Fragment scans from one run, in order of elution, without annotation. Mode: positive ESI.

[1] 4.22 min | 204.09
- pic 185.9670 intensité 1000
- pic 125.9496 intensité 235
- pic 168.0218 intensité 229
- pic 176.0144 intensité 173
- pic 158.0308 intensité 129
- pic 162.0568 intensité 95
- pic 187.0376 intensité 78
- pic 160.0285 intensité 59
- pic 143.9592 intensité 57
- pic 137.9478 intensité 57
- pic 172.0163 intensité 47
- pic 154.1296 intensité 31
- pic 174.0855 intensité 31
- pic 194.7676 intensité 30

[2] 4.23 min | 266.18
- pic 248.0851 intensité 1000
- pic 220.1141 intensité 179
- pic 248.9581 intensité 143
- pic 222.1289 intensité 103
- pic 206.0549 intensité 76
- pic 238.1626 intensité 51
- pic 230.0738 intensité 42
- pic 204.1286 intensité 41
- pic 210.0507 intensité 34
- pic 178.1262 intensité 31
- pic 221.0459 intensité 30
- pic 172.1868 intensité 29
- pic 107.9441 intensité 29
- pic 208.0962 intensité 29

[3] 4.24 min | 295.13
- pic 277.0350 intensité 1000
- pic 276.1489 intensité 156
- pic 278.0468 intensité 127
- pic 250.9887 intensité 126
- pic 249.0683 intensité 87
- pic 233.0946 intensité 80
- pic 259.1072 intensité 71
- pic 250.0681 intensité 71
- pic 235.0357 intensité 62
- pic 267.0850 intensité 39
- pic 233.9814 intensité 39
- pic 236.0215 intensité 26
- pic 207.9291 intensité 25
- pic 221.0222 intensité 25

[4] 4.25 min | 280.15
- pic 262.0419 intensité 1000
- pic 280.1476 intensité 403
- pic 236.0302 intensité 176
- pic 234.2023 intensité 169
- pic 220.1513 intensité 140
- pic 263.0841 intensité 136
- pic 218.2119 intensité 90
- pic 252.0845 intensité 81
- pic 237.8915 intensité 78
- pic 244.1067 intensité 76
- pic 235.0753 intensité 63
- pic 155.9710 intensité 51
- pic 216.0999 intensité 50
- pic 164.9322 intensité 48

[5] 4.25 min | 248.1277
- pic 230.0753 intensité 1000
- pic 230.9443 intensité 268
- pic 202.0683 intensité 166
- pic 204.1854 intensité 164
- pic 203.0358 intensité 116
- pic 188.0199 intensité 106
- pic 220.1118 intensité 103
- pic 205.0343 intensité 72
- pic 206.0125 intensité 66
- pic 190.0822 intensité 57
- pic 212.1169 intensité 51
- pic 175.9429 intensité 46
- pic 215.9975 intensité 45
- pic 188.9539 intensité 43

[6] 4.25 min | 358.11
- pic 340.1195 intensité 1000
- pic 340.9913 intensité 204
- pic 339.1093 intensité 151
- pic 322.1025 intensité 147
- pic 312.1005 intensité 129
- pic 314.2164 intensité 99
- pic 313.1760 intensité 77
- pic 323.1112 intensité 73
- pic 296.1475 intensité 38
- pic 297.1450 intensité 33
- pic 298.0788 intensité 32
- pic 311.2194 intensité 30
- pic 315.1733 intensité 30
- pic 321.2576 intensité 25

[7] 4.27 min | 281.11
- pic 263.0709 intensité 1000
- pic 262.0683 intensité 196
- pic 235.1059 intensité 177
- pic 264.0000 intensité 158
- pic 281.1069 intensité 150
- pic 237.0776 intensité 141
- pic 245.0877 intensité 99
- pic 236.0124 intensité 83
- pic 234.1891 intensité 75
- pic 138.0976 intensité 67
- pic 220.0638 intensité 65
- pic 253.0665 intensité 64
- pic 218.9651 intensité 62
- pic 221.0547 intensité 53

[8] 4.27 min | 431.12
- pic 413.0563 intensité 1000
- pic 412.1775 intensité 236
- pic 414.0659 intensité 229
- pic 394.9350 intensité 190
- pic 387.0995 intensité 155
- pic 386.3290 intensité 79
- pic 385.0006 intensité 75
- pic 367.0191 intensité 73
- pic 384.3374 intensité 73
- pic 349.1699 intensité 66
- pic 371.2028 intensité 43
- pic 403.2109 intensité 42
- pic 368.8477 intensité 40
- pic 376.9527 intensité 39

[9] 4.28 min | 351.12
- pic 333.1158 intensité 1000
- pic 334.0885 intensité 224
- pic 332.1335 intensité 129
- pic 307.2093 intensité 125
- pic 315.0632 intensité 119
- pic 305.1573 intensité 110
- pic 289.0981 intensité 85
- pic 306.1228 intensité 78
- pic 290.2060 intensité 67
- pic 297.2549 intensité 59
- pic 287.1755 intensité 50
- pic 323.1945 intensité 44
- pic 316.1192 intensité 39
- pic 304.2235 intensité 37

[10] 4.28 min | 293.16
- pic 275.1060 intensité 1000
- pic 274.0859 intensité 410
- pic 249.1702 intensité 181
- pic 276.0014 intensité 145
- pic 247.1421 intensité 88
- pic 257.0187 intensité 64
- pic 230.8983 intensité 62
- pic 248.0280 intensité 38
- pic 234.0016 intensité 36
- pic 228.9622 intensité 34
- pic 219.0750 intensité 31
- pic 233.0503 intensité 31
- pic 265.1974 intensité 30
- pic 250.0800 intensité 28

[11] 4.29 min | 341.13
- pic 323.0176 intensité 1000
- pic 324.0704 intensité 216
- pic 295.0837 intensité 129
- pic 322.1368 intensité 115
- pic 305.1224 intensité 113
- pic 297.0532 intensité 86
- pic 278.9940 intensité 80
- pic 296.0348 intensité 58
- pic 279.9961 intensité 57
- pic 182.0458 intensité 53
- pic 281.1124 intensité 46
- pic 277.0007 intensité 32
- pic 312.9694 intensité 23
- pic 252.0818 intensité 22

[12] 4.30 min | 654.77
- pic 636.1671 intensité 1000
- pic 637.0613 intensité 673
- pic 610.1433 intensité 243
- pic 618.1593 intensité 211
- pic 619.1320 intensité 174
- pic 592.0796 intensité 122
- pic 583.1879 intensité 119
- pic 553.8158 intensité 97
- pic 593.2733 intensité 90
- pic 601.0822 intensité 83
- pic 447.2521 intensité 76
- pic 582.1339 intensité 69
- pic 575.1608 intensité 65
- pic 565.3309 intensité 61

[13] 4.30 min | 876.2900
- pic 858.0610 intensité 1000
- pic 738.0924 intensité 436
- pic 813.0820 intensité 298
- pic 859.4915 intensité 270
- pic 494.1244 intensité 225
- pic 591.0568 intensité 210
- pic 636.4058 intensité 206
- pic 548.9555 intensité 197
- pic 470.3325 intensité 194
- pic 709.2564 intensité 193
- pic 857.4089 intensité 184
- pic 696.0001 intensité 163
- pic 376.0743 intensité 163
- pic 559.7229 intensité 161

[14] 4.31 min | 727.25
- pic 709.0813 intensité 1000
- pic 682.9634 intensité 182
- pic 710.2479 intensité 159
- pic 673.1917 intensité 147
- pic 653.3350 intensité 134
- pic 665.1521 intensité 110
- pic 667.1830 intensité 98
- pic 691.1818 intensité 92
- pic 692.2147 intensité 91
- pic 583.3695 intensité 89
- pic 699.3021 intensité 89
- pic 709.7015 intensité 80
- pic 708.1665 intensité 77
- pic 547.1210 intensité 73

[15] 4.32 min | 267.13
- pic 249.0808 intensité 1000
- pic 250.0839 intensité 143
- pic 221.0627 intensité 141
- pic 223.0164 intensité 112
- pic 205.1716 intensité 58
- pic 231.1036 intensité 51
- pic 207.0630 intensité 49
- pic 239.0970 intensité 47
- pic 203.2010 intensité 31
- pic 222.1875 intensité 30
- pic 206.1733 intensité 29
- pic 165.1207 intensité 28
- pic 195.2219 intensité 28
- pic 208.0671 intensité 28

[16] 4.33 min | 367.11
- pic 349.0172 intensité 1000
- pic 348.1924 intensité 306
- pic 350.0886 intensité 157
- pic 321.0543 intensité 127
- pic 331.1538 intensité 109
- pic 322.0736 intensité 92
- pic 323.0703 intensité 84
- pic 306.1163 intensité 57
- pic 305.0240 intensité 46
- pic 330.1193 intensité 44
- pic 307.0834 intensité 36
- pic 339.2164 intensité 36
- pic 308.1298 intensité 34
- pic 304.0697 intensité 32

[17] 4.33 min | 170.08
- pic 152.0297 intensité 1000
- pic 127.9865 intensité 377
- pic 124.0005 intensité 125
- pic 153.0079 intensité 125
- pic 141.9707 intensité 115
- pic 111.0482 intensité 114
- pic 109.9741 intensité 111
- pic 114.0754 intensité 56
- pic 125.9941 intensité 56
- pic 108.9877 intensité 54
- pic 95.9163 intensité 50
- pic 98.0149 intensité 46
- pic 143.1122 intensité 45
- pic 127.0017 intensité 40

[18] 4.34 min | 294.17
- pic 276.1160 intensité 1000
- pic 250.1642 intensité 269
- pic 275.1710 intensité 250
- pic 277.0540 intensité 193
- pic 248.1514 intensité 161
- pic 232.0232 intensité 121
- pic 234.2042 intensité 113
- pic 258.1727 intensité 106
- pic 208.2038 intensité 90
- pic 249.1831 intensité 84
- pic 220.1212 intensité 69
- pic 164.0963 intensité 50
- pic 230.0778 intensité 49
- pic 262.1905 intensité 48

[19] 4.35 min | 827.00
- pic 809.2122 intensité 1000
- pic 808.5976 intensité 323
- pic 807.9848 intensité 275
- pic 782.2979 intensité 168
- pic 815.1283 intensité 157
- pic 524.4460 intensité 151
- pic 783.1935 intensité 122
- pic 772.1863 intensité 120
- pic 791.4381 intensité 118
- pic 414.1464 intensité 102
- pic 625.2626 intensité 99
- pic 662.0630 intensité 95
- pic 703.4366 intensité 90
- pic 744.3286 intensité 84

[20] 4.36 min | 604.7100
- pic 586.1128 intensité 1000
- pic 587.1024 intensité 585
- pic 561.1237 intensité 164
- pic 541.2925 intensité 156
- pic 560.1487 intensité 147
- pic 542.1733 intensité 136
- pic 568.0071 intensité 129
- pic 588.4100 intensité 126
- pic 569.3497 intensité 94
- pic 549.9399 intensité 87
- pic 559.2189 intensité 70
- pic 550.9890 intensité 66
- pic 558.0302 intensité 64
- pic 533.2859 intensité 54

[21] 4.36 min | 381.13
- pic 363.0688 intensité 1000
- pic 364.0613 intensité 151
- pic 337.1190 intensité 109
- pic 345.0441 intensité 102
- pic 335.0072 intensité 93
- pic 319.1366 intensité 67
- pic 321.1198 intensité 52
- pic 317.1294 intensité 34
- pic 301.1909 intensité 34
- pic 336.0139 intensité 33
- pic 353.1217 intensité 33
- pic 309.0046 intensité 25
- pic 372.4525 intensité 22
- pic 346.0645 intensité 22

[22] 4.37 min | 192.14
- pic 174.0674 intensité 1000
- pic 164.0477 intensité 291
- pic 118.9673 intensité 262
- pic 150.0327 intensité 205
- pic 148.1615 intensité 156
- pic 146.0995 intensité 155
- pic 174.9975 intensité 147
- pic 151.0266 intensité 75
- pic 149.0855 intensité 65
- pic 162.8641 intensité 58
- pic 132.0787 intensité 53
- pic 183.2338 intensité 43
- pic 177.1302 intensité 43
- pic 165.1616 intensité 35

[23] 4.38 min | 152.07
- pic 109.9364 intensité 1000
- pic 82.9128 intensité 608
- pic 133.9338 intensité 497
- pic 110.8964 intensité 227
- pic 123.9932 intensité 216
- pic 135.1139 intensité 147
- pic 109.0592 intensité 55
- pic 125.0872 intensité 44
- pic 112.1397 intensité 30
- pic 95.9413 intensité 25
- pic 120.0529 intensité 21

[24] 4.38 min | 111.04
- pic 82.9458 intensité 1000
- pic 83.9830 intensité 500
- pic 93.8708 intensité 194
- pic 93.0592 intensité 154
- pic 68.9379 intensité 128
- pic 66.9292 intensité 72
- pic 69.9777 intensité 52
- pic 96.0350 intensité 51
- pic 54.9619 intensité 46
- pic 72.0026 intensité 25

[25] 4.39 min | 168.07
- pic 125.9390 intensité 1000
- pic 149.9382 intensité 649
- pic 139.9309 intensité 116
- pic 123.8955 intensité 53
- pic 94.8909 intensité 48
- pic 111.9584 intensité 44
- pic 135.9610 intensité 43
- pic 151.0484 intensité 38
- pic 121.9391 intensité 37
- pic 107.9918 intensité 36
- pic 98.0378 intensité 29
- pic 138.0711 intensité 28
- pic 108.9240 intensité 27
- pic 125.0270 intensité 24

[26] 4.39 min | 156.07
- pic 113.8877 intensité 1000
- pic 137.9149 intensité 616
- pic 127.9630 intensité 258
- pic 124.0515 intensité 73
- pic 96.0302 intensité 71
- pic 110.9808 intensité 58
- pic 112.9366 intensité 52
- pic 138.9258 intensité 49
- pic 86.0227 intensité 35
- pic 111.9035 intensité 32
- pic 96.9927 intensité 31
- pic 100.0552 intensité 26
- pic 129.0443 intensité 23
- pic 98.0580 intensité 22

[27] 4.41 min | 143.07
- pic 124.8947 intensité 1000
- pic 110.8790 intensité 286
- pic 96.9323 intensité 192
- pic 82.9214 intensité 126
- pic 115.0518 intensité 103
- pic 126.0762 intensité 91
- pic 99.9962 intensité 77
- pic 101.8598 intensité 72
- pic 98.9133 intensité 54
- pic 100.9656 intensité 46
- pic 112.9192 intensité 36
- pic 107.0394 intensité 34
- pic 98.0816 intensité 34
- pic 86.0369 intensité 27

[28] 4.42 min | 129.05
- pic 110.8999 intensité 1000
- pic 82.9021 intensité 605
- pic 111.8575 intensité 468
- pic 101.8669 intensité 445
- pic 86.9045 intensité 344
- pic 87.8841 intensité 242
- pic 100.9021 intensité 190
- pic 96.9067 intensité 174
- pic 85.9059 intensité 77
- pic 84.0275 intensité 51
- pic 72.9154 intensité 34
- pic 66.8935 intensité 33
- pic 68.9372 intensité 33
- pic 84.9525 intensité 32

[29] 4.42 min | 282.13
- pic 264.1292 intensité 1000
- pic 236.0777 intensité 646
- pic 224.0967 intensité 179
- pic 222.0810 intensité 146
- pic 246.0370 intensité 140
- pic 263.1506 intensité 138
- pic 238.1619 intensité 125
- pic 265.0792 intensité 99
- pic 237.0570 intensité 98
- pic 194.0873 intensité 98
- pic 240.1417 intensité 84
- pic 208.0745 intensité 82
- pic 218.0813 intensité 70
- pic 148.9717 intensité 67

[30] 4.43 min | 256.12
- pic 238.1043 intensité 1000
- pic 237.1341 intensité 228
- pic 195.9967 intensité 157
- pic 210.0100 intensité 139
- pic 238.9752 intensité 125
- pic 220.0796 intensité 114
- pic 209.2528 intensité 65
- pic 212.0854 intensité 63
- pic 195.1072 intensité 60
- pic 228.1474 intensité 59
- pic 182.1181 intensité 52
- pic 214.1200 intensité 51
- pic 168.0341 intensité 47
- pic 224.1104 intensité 43

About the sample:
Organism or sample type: Spheciospongia vesparium
MS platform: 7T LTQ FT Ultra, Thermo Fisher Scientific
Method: reverse phase LC, positive ESI, FT-ICR
Treatment: inhalant reef water
Setting: near-shore hard bottom reef
Material: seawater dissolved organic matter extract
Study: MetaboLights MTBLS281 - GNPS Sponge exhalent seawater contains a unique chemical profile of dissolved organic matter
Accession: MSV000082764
